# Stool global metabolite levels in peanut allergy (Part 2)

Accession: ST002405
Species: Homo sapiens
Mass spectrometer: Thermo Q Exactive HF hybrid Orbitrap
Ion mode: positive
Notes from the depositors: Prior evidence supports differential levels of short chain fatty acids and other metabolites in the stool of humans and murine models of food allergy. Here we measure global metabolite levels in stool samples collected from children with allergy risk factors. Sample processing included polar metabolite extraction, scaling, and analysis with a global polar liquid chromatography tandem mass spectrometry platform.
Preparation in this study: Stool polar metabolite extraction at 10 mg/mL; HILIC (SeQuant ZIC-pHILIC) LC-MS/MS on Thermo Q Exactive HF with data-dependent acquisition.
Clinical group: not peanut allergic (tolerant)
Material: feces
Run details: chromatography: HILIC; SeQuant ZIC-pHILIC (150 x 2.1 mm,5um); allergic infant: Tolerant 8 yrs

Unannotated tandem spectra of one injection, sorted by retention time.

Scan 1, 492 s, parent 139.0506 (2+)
66.035 4, 68.050 3, 74.088 7, 92.111 56, 93.045 30, 95.061 13, 121.040 56, 139.050 100

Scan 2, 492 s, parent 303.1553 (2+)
55.019 2, 55.055 3, 69.071 4, 71.050 15, 73.066 5, 91.055 2, 93.071 3, 97.065 2, 98.061 16, 99.045 5, 105.070 3, 115.076 24, 116.071 9, 119.086 14, 144.094 2, 159.117 14, 163.112 3, 188.092 3, 203.143 49, 218.082 3, 221.154 15, 231.138 4, 235.108 10, 238.108 2, 249.148 4, 250.107 4, 267.160 3, 285.143 3, 303.155 100

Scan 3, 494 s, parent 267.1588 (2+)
55.055 8, 67.055 12, 69.071 20, 73.066 15, 79.055 18, 81.071 19, 91.055 26, 93.071 14, 95.086 17, 97.065 8, 99.081 13, 105.070 65, 107.086 29, 113.097 31, 115.076 43, 119.086 62, 121.102 10, 131.086 25, 133.102 13, 144.094 7, 145.101 50, 149.097 9, 159.117 40, 161.132 32, 163.112 63, 175.149 7, 177.128 7, 185.133 7, 187.148 47, 189.127 19, 203.143 82, 205.159 43, 221.154 75, 231.138 69, 249.149 51, 267.160 100

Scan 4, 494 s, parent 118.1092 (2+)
72.082 100

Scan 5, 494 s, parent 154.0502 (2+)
53.040 1, 80.050 2, 92.050 12, 95.013 1, 108.045 4, 113.000 1, 126.055 4, 136.039 4, 154.050 100

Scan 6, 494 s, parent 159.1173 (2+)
68.050 2, 70.066 6, 72.082 9, 91.055 3, 105.070 5, 113.060 1, 113.071 2, 115.055 2, 116.063 1, 117.070 3, 118.087 12, 119.086 10, 128.062 2, 129.070 14, 130.078 2, 131.083 7, 141.054 1, 141.066 1, 142.078 1, 143.086 2, 144.094 16, 157.101 1, 159.117 100

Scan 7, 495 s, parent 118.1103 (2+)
72.082 100

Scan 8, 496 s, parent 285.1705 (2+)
69.071 13, 73.066 13, 79.055 4, 81.071 4, 91.055 7, 93.071 7, 97.066 5, 105.070 10, 107.086 6, 115.076 62, 119.086 37, 121.102 4, 144.093 6, 159.117 37, 163.112 9, 175.148 4, 203.143 100, 221.154 28, 231.138 11, 249.149 12, 267.161 6, 268.161 5

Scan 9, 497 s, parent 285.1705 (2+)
69.071 12, 73.066 14, 79.055 5, 91.055 6, 93.070 7, 95.086 5, 97.065 4, 105.071 11, 107.086 5, 115.076 65, 119.086 40, 144.093 5, 159.117 40, 163.112 8, 175.148 4, 203.143 100, 221.154 27, 231.138 12, 249.148 12, 267.160 7, 268.162 5

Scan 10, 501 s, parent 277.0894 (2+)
115.037 5, 185.042 12, 223.144 1, 277.089 100

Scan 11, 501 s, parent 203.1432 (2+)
84.081 54, 91.055 12, 105.070 5, 119.086 98, 129.070 9, 140.107 63, 144.093 9, 157.134 12, 159.117 100, 203.142 56

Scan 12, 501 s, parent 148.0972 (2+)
56.050 10, 58.066 6, 70.066 4, 73.066 5, 74.061 11, 76.040 10, 84.081 62, 86.097 9, 102.092 53, 104.071 14, 130.086 100, 148.097 88, 152.848 5

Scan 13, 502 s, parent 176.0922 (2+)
55.055 6, 56.050 5, 67.055 4, 71.050 4, 84.081 30, 112.076 4, 113.060 6, 130.086 100, 140.070 16, 141.055 17, 158.082 11, 159.065 4, 176.092 16

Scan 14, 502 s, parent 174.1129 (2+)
55.055 4, 56.050 1, 57.046 3, 58.066 4, 58.931 1, 67.055 1, 68.050 1, 71.061 5, 75.185 1, 75.331 1, 75.387 1, 77.939 1, 78.704 1, 78.728 1, 79.055 1, 82.066 3, 84.081 6, 86.026 1, 86.061 1, 86.357 1, 87.045 4, 93.070 1, 96.223 1, 104.071 3, 110.060 1, 110.097 14, 114.055 3, 114.092 1, 125.071 1, 128.071 6, 128.107 19, 131.599 1, 153.494 1, 156.066 2, 156.102 15, 174.112 100

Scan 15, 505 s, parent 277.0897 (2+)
115.037 5, 185.042 12, 223.143 1, 277.090 100

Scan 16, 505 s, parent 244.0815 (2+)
68.051 6, 69.035 5, 84.045 31, 92.058 4, 97.029 52, 106.066 4, 112.051 13, 119.086 4, 120.090 7, 130.050 100, 142.050 6, 152.071 7, 162.055 5, 166.095 8, 180.066 28, 180.110 17, 208.061 4, 226.071 82, 226.114 6, 244.081 29

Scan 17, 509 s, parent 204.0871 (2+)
60.045 6, 70.066 9, 71.050 7, 81.034 7, 84.045 23, 84.082 9, 85.085 10, 96.045 21, 97.029 7, 98.061 12, 120.089 8, 126.055 47, 138.055 100, 141.110 15, 144.066 39, 158.081 14, 158.118 8, 160.121 10, 168.066 28, 186.076 43, 186.113 11, 204.088 29

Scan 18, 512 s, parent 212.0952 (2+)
58.066 4, 59.050 1, 72.082 4, 87.045 1, 88.077 1, 90.092 3, 108.045 1, 123.011 3, 126.055 1, 168.068 1, 194.081 1, 212.095 100

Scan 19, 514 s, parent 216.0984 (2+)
54.121 1, 56.050 8, 58.931 1, 70.066 1, 74.061 13, 75.421 1, 77.768 1, 78.748 1, 84.045 1, 85.996 1, 86.061 1, 86.354 1, 87.056 7, 90.055 1, 94.066 1, 96.217 1, 110.024 1, 114.067 1, 121.773 1, 134.060 1, 135.913 1, 136.011 1, 138.055 1, 152.071 3, 156.030 1, 157.062 2, 162.055 1, 170.093 1, 180.065 4, 188.104 2, 198.021 1, 198.076 3, 198.091 1, 198.113 2, 212.275 1, 216.099 100

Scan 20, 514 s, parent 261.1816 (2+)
56.050 2, 67.055 2, 72.082 3, 84.082 27, 86.097 2, 124.112 7, 130.087 3, 142.123 5, 180.110 5, 187.144 5, 205.155 4, 208.106 2, 225.160 3, 226.115 6, 232.097 4, 243.171 11, 244.097 3, 244.124 2, 261.181 100

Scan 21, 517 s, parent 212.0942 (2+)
58.066 4, 59.050 1, 72.082 3, 80.050 1, 87.045 7, 88.076 1, 90.092 2, 108.045 4, 123.011 2, 126.055 4, 168.069 1, 169.059 1, 194.081 9, 212.095 100

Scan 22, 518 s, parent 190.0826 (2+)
59.061 14, 70.066 10, 82.066 10, 85.040 30, 88.040 7, 100.076 7, 101.072 52, 108.045 6, 116.071 6, 126.092 8, 128.071 12, 130.050 23, 130.075 10, 131.045 100, 144.102 63, 145.061 12, 147.076 14, 154.087 7, 162.056 5, 172.097 26, 173.056 20

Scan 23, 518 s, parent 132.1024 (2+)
54.121 7, 58.931 5, 69.071 5, 74.632 4, 74.649 4, 77.805 4, 77.811 5, 77.908 5, 77.935 6, 81.461 5, 84.081 5, 85.242 4, 85.248 4, 86.097 75, 86.355 6, 87.045 99, 89.220 6, 89.227 4, 108.268 4, 114.091 36, 132.102 100

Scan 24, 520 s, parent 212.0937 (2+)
58.066 4, 59.050 1, 72.082 3, 80.050 3, 87.045 13, 88.076 1, 90.092 2, 108.045 8, 123.011 2, 126.055 8, 194.081 16, 212.094 100

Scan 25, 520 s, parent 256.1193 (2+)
56.050 7, 81.045 8, 83.061 15, 86.061 7, 97.077 10, 108.045 9, 109.076 5, 114.055 36, 126.055 7, 127.050 10, 127.087 5, 155.082 100, 210.110 5

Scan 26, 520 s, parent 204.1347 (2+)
55.055 6, 57.046 2, 60.045 2, 70.066 2, 71.050 9, 71.061 6, 73.066 5, 77.999 2, 81.034 2, 84.045 8, 85.251 2, 85.256 2, 86.361 2, 90.055 2, 90.092 9, 93.562 2, 96.045 7, 98.061 3, 112.076 2, 126.055 18, 127.039 2, 134.081 7, 138.055 40, 144.066 17, 158.081 2, 158.116 3, 158.129 8, 168.066 12, 186.076 16, 186.112 2, 204.136 100

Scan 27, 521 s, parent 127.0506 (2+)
81.046 100, 127.051 28

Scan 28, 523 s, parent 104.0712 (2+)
58.066 100, 78.689 5, 86.061 11, 104.071 38

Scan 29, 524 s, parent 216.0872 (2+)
53.040 4, 56.050 35, 67.055 12, 70.066 4, 71.050 6, 71.061 14, 74.061 60, 79.055 50, 81.034 6, 84.045 15, 87.056 27, 94.066 12, 94.404 4, 95.050 18, 105.045 6, 106.066 15, 107.050 36, 107.878 4, 122.060 6, 122.097 6, 130.050 5, 134.060 55, 140.082 12, 150.055 25, 152.071 19, 152.083 4, 162.055 100, 168.065 5, 170.094 20, 180.065 51, 186.088 30, 188.103 14, 198.074 67, 198.113 12

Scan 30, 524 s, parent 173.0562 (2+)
59.061 5, 74.025 4, 82.066 14, 85.040 42, 86.097 5, 100.040 15, 101.072 4, 107.869 4, 117.066 70, 127.087 14, 128.071 37, 131.045 64, 145.061 100, 173.056 5

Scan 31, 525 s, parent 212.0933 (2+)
58.066 2, 59.050 1, 72.082 2, 80.050 2, 87.045 15, 90.092 1, 108.045 10, 123.011 1, 126.055 9, 194.081 18, 212.094 100

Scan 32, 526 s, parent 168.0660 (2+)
80.050 1, 81.045 2, 93.058 2, 94.066 9, 96.045 3, 107.073 2, 122.060 25, 124.039 2, 127.051 3, 138.055 4, 150.055 25, 168.066 100

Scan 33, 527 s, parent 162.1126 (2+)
58.066 21, 59.074 9, 60.082 1, 116.107 2, 162.113 100

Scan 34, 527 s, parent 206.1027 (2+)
81.034 9, 122.060 9, 124.076 6, 142.086 6, 152.070 16, 160.096 12, 170.081 27, 188.092 100, 189.112 5, 206.102 38

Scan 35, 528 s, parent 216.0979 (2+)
53.040 4, 56.051 6, 67.055 5, 70.066 2, 71.050 2, 71.061 5, 74.061 13, 77.039 2, 79.055 18, 81.034 2, 84.045 2, 87.056 5, 90.056 2, 94.066 2, 95.050 7, 105.045 7, 106.066 5, 107.050 18, 122.061 2, 130.050 2, 134.060 20, 140.082 3, 150.055 9, 152.071 4, 162.055 37, 168.066 2, 170.093 4, 180.066 15, 186.088 9, 198.076 31, 198.113 4, 216.098 100

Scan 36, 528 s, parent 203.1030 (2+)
56.050 5, 70.066 49, 72.082 18, 82.066 4, 84.081 59, 85.943 3, 86.061 14, 88.040 28, 94.318 4, 95.061 4, 107.061 4, 108.069 4, 112.076 24, 114.055 10, 114.092 61, 116.071 4, 119.086 6, 126.092 35, 130.087 12, 132.066 26, 140.107 16, 143.090 4, 143.118 84, 144.102 5, 152.847 4, 157.097 25, 159.117 10, 167.082 14, 185.092 84, 186.112 19, 203.104 100

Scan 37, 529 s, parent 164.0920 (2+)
56.050 18, 70.066 9, 72.081 9, 74.061 6, 82.066 10, 83.050 6, 100.025 22, 100.076 80, 118.035 6, 118.087 100, 128.071 17, 129.055 5, 146.081 65, 164.092 92

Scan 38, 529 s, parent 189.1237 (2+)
58.066 4, 60.082 22, 69.035 4, 70.066 21, 72.045 5, 72.082 15, 78.669 4, 78.690 4, 82.066 6, 82.182 4, 82.229 4, 83.069 17, 84.081 29, 85.029 6, 86.008 6, 94.395 5, 96.222 4, 100.076 5, 101.080 12, 102.056 15, 112.076 17, 114.092 68, 128.071 35, 129.074 95, 130.050 49, 130.087 11, 143.090 20, 143.118 39, 145.062 4, 146.045 14, 153.075 10, 172.097 4, 189.124 100

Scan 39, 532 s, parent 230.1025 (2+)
94.065 1, 109.052 3, 110.061 2, 122.060 24, 138.055 5, 150.055 2, 153.078 4, 166.086 16, 168.065 1, 182.081 16, 194.082 5, 212.092 22, 230.102 100

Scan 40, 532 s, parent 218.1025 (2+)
68.050 4, 70.066 12, 77.944 4, 78.632 4, 84.045 11, 85.029 8, 126.091 17, 128.071 5, 152.948 4, 154.086 84, 172.097 60, 182.082 5, 200.092 42, 200.128 9, 218.103 100
